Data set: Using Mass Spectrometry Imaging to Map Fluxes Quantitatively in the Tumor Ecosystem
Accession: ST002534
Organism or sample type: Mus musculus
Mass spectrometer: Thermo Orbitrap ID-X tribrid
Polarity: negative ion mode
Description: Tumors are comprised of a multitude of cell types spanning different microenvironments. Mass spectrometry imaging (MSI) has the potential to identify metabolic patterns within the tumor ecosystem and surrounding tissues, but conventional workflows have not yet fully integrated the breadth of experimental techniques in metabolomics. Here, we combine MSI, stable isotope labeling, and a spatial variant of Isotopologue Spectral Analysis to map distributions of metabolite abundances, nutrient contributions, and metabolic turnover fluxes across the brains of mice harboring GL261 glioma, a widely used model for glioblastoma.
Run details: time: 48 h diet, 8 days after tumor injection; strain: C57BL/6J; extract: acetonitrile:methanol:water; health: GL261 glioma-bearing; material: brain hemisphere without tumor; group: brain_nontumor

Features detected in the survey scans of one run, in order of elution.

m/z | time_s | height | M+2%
254.923 | 505 | 3.0e3 | -
518.902 | 505 | 2.7e3 | -
106.965 | 505 | 2.4e3 | -
403.833 | 505 | 2.3e3 | -
626.837 | 505 | 2.3e3 | -
371.538 | 505 | 2.1e3 | -
528.891 | 505 | 2.1e3 | -
179.056 | 505 | 2.0e3 | -
744.087 | 505 | 1.9e3 | -
234.919 | 505 | 1.7e3 | -
655.870 | 505 | 1.7e3 | -
87.009 | 507 | 6.3e3 | -
724.824 | 507 | 2.6e3 | -
123.902 | 507 | 2.1e3 | -
281.051 | 507 | 2.1e3 | -
535.088 | 507 | 1.7e3 | -
279.036 | 507 | 1.5e3 | -
275.018 | 509 | 9.1e3 | -
450.980 | 509 | 4.6e3 | -
130.087 | 509 | 3.6e3 | -
87.003 | 509 | 2.6e3 | -
572.808 | 509 | 2.4e3 | -
359.002 | 509 | 1.7e3 | -
166.054 | 511 | 6.1e3 | -
366.984 | 511 | 5.7e3 | -
205.035 | 511 | 4.8e3 | -
134.047 | 511 | 3.9e3 | -
75.009 | 511 | 3.2e3 | -
74.025 | 511 | 2.7e3 | -
482.961 | 511 | 2.4e3 | -
793.949 | 511 | 2.0e3 | -
175.960 | 513 | 1.3e4 | -
191.014 | 513 | 1.1e4 | -
392.878 | 513 | 1.0e4 | -
85.030 | 513 | 9.9e3 | -
617.983 | 513 | 9.2e3 | -
111.008 | 513 | 8.7e3 | -
83.025 | 513 | 6.0e3 | -
121.041 | 513 | 3.4e3 | -
99.926 | 513 | 2.9e3 | -
191.011 | 513 | 2.8e3 | -
220.505 | 513 | 2.6e3 | -
91.040 | 513 | 2.4e3 | -
362.050 | 513 | 1.9e3 | -
639.965 | 513 | 1.5e3 | -
780.034 | 513 | 1.4e3 | -
91.021 | 515 | 1.7e4 | -
604.072 | 515 | 8.3e3 | -
604.067 | 515 | 5.0e3 | -
147.030 | 515 | 3.8e3 | -
621.040 | 515 | 1.8e3 | -
388.868 | 515 | 1.6e3 | -
87.009 | 516 | 1.2e4 | -
75.962 | 516 | 3.6e3 | -
208.018 | 516 | 2.4e3 | -
184.955 | 516 | 1.7e3 | -
394.838 | 516 | 1.7e3 | -
194.906 | 518 | 7.5e3 | -
117.019 | 518 | 2.9e3 | -
207.011 | 518 | 2.4e3 | -
760.906 | 518 | 2.3e3 | -
175.025 | 520 | 4.5e3 | -
105.936 | 520 | 2.3e3 | -
549.851 | 522 | 4.0e3 | -
374.866 | 522 | 3.7e3 | -
233.030 | 522 | 2.4e3 | -
527.891 | 522 | 1.9e3 | -
116.983 | 522 | 1.5e3 | -
637.833 | 522 | 1.5e3 | -
133.014 | 524 | 1.4e4 | -
96.960 | 524 | 1.0e4 | -
177.002 | 524 | 8.2e3 | -
550.833 | 524 | 7.4e3 | -
92.022 | 524 | 6.1e3 | -
88.988 | 524 | 5.7e3 | -
173.495 | 524 | 5.3e3 | -
168.990 | 524 | 4.6e3 | -
100.986 | 524 | 4.2e3 | -
99.926 | 524 | 3.6e3 | -
234.920 | 524 | 2.8e3 | -
187.025 | 524 | 2.6e3 | -
394.885 | 524 | 2.5e3 | -
434.833 | 524 | 1.6e3 | -
145.014 | 524 | 1.5e3 | -
608.879 | 524 | 1.5e3 | -
560.835 | 524 | 1.5e3 | -
450.874 | 524 | 1.5e3 | -
235.046 | 526 | 4.1e3 | -
115.040 | 526 | 2.4e3 | -
156.895 | 526 | 1.6e3 | -
117.019 | 528 | 1.7e4 | -
75.009 | 528 | 4.3e3 | -
189.004 | 528 | 2.9e3 | -
360.970 | 528 | 2.7e3 | -
149.047 | 528 | 1.7e3 | -
564.834 | 528 | 1.5e3 | -
96.970 | 530 | 1.6e4 | -
161.009 | 530 | 1.1e4 | -
95.980 | 530 | 8.3e3 | -
138.935 | 530 | 8.0e3 | -
690.920 | 530 | 6.2e3 | -
92.022 | 530 | 6.0e3 | -
157.123 | 530 | 3.9e3 | -
536.938 | 530 | 3.0e3 | -
121.029 | 530 | 2.7e3 | -
525.022 | 530 | 2.6e3 | -
159.894 | 530 | 2.3e3 | -
712.902 | 530 | 2.2e3 | -
131.035 | 530 | 2.1e3 | -
259.022 | 530 | 1.9e3 | -
398.954 | 530 | 1.8e3 | -
158.893 | 530 | 1.7e3 | -
78.967 | 530 | 1.6e3 | -
164.895 | 530 | 1.6e3 | -
251.041 | 532 | 9.9e3 | -
87.009 | 532 | 4.7e3 | -
133.012 | 532 | 4.6e3 | -
75.962 | 532 | 4.4e3 | -
162.893 | 532 | 4.3e3 | -
173.009 | 532 | 3.1e3 | -
123.902 | 532 | 2.6e3 | -
144.975 | 532 | 2.4e3 | -
162.982 | 532 | 2.2e3 | -
169.492 | 532 | 1.8e3 | -
536.932 | 532 | 1.5e3 | -
93.019 | 534 | 3.7e3 | -
160.893 | 534 | 3.1e3 | -
156.895 | 534 | 2.9e3 | -
195.906 | 534 | 2.2e3 | -
207.051 | 536 | 7.6e3 | -
140.982 | 536 | 2.7e3 | -
118.918 | 536 | 2.5e3 | -
702.852 | 536 | 2.4e3 | -
274.877 | 536 | 2.3e3 | -
394.837 | 536 | 1.5e3 | -
368.999 | 538 | 2.2e4 | -
96.960 | 538 | 7.9e3 | -
134.047 | 538 | 5.1e3 | -
544.966 | 538 | 3.6e3 | -
550.827 | 538 | 3.4e3 | -
130.087 | 538 | 3.3e3 | -
230.525 | 538 | 2.4e3 | -
638.033 | 540 | 1.3e4 | -
231.032 | 540 | 8.3e3 | -
140.983 | 540 | 8.2e3 | -
440.917 | 540 | 6.0e3 | -
173.496 | 540 | 5.3e3 | -
173.009 | 540 | 5.2e3 | -
98.025 | 540 | 4.0e3 | -
208.535 | 540 | 3.0e3 | -
203.020 | 540 | 2.5e3 | -
74.025 | 540 | 2.3e3 | -
105.936 | 540 | 2.3e3 | -
93.009 | 540 | 1.8e3 | -
264.952 | 542 | 2.9e4 | -
166.975 | 542 | 5.3e3 | -
85.029 | 542 | 5.2e3 | -
183.996 | 542 | 3.9e3 | -
318.512 | 542 | 1.5e3 | -
237.025 | 544 | 1.4e4 | -
320.978 | 544 | 1.1e4 | -
175.960 | 544 | 9.0e3 | -
207.015 | 544 | 6.6e3 | -
87.009 | 544 | 5.9e3 | -
83.025 | 544 | 5.3e3 | -
163.025 | 544 | 4.9e3 | -
88.988 | 544 | 4.9e3 | -
159.985 | 544 | 4.5e3 | -
267.036 | 544 | 2.7e3 | -
121.041 | 544 | 2.6e3 | -
147.030 | 544 | 2.6e3 | -
496.943 | 544 | 2.4e3 | -
724.826 | 544 | 1.9e3 | -
219.015 | 544 | 1.5e3 | -
173.009 | 545 | 1.6e4 | -
176.961 | 545 | 1.1e4 | -
75.962 | 545 | 4.2e3 | -
629.986 | 545 | 3.4e3 | -
148.040 | 545 | 2.9e3 | -
80.965 | 545 | 2.8e3 | -
653.932 | 545 | 1.5e3 | -
579.027 | 547 | 2.9e4 | 5
129.019 | 547 | 1.2e4 | -
116.927 | 547 | 5.8e3 | -
272.934 | 547 | 3.9e3 | -
476.004 | 547 | 1.9e3 | -
432.126 | 547 | 1.4e3 | -
99.926 | 549 | 1.1e4 | -
166.054 | 549 | 6.3e3 | -
275.882 | 549 | 5.8e3 | -
90.971 | 549 | 4.9e3 | -
256.872 | 549 | 3.7e3 | -
121.041 | 549 | 3.5e3 | -
454.021 | 549 | 3.4e3 | -
272.883 | 549 | 3.2e3 | -
200.953 | 549 | 3.1e3 | -
172.958 | 549 | 3.1e3 | -
272.888 | 549 | 2.7e3 | -
334.849 | 549 | 2.5e3 | -
244.871 | 549 | 2.2e3 | -
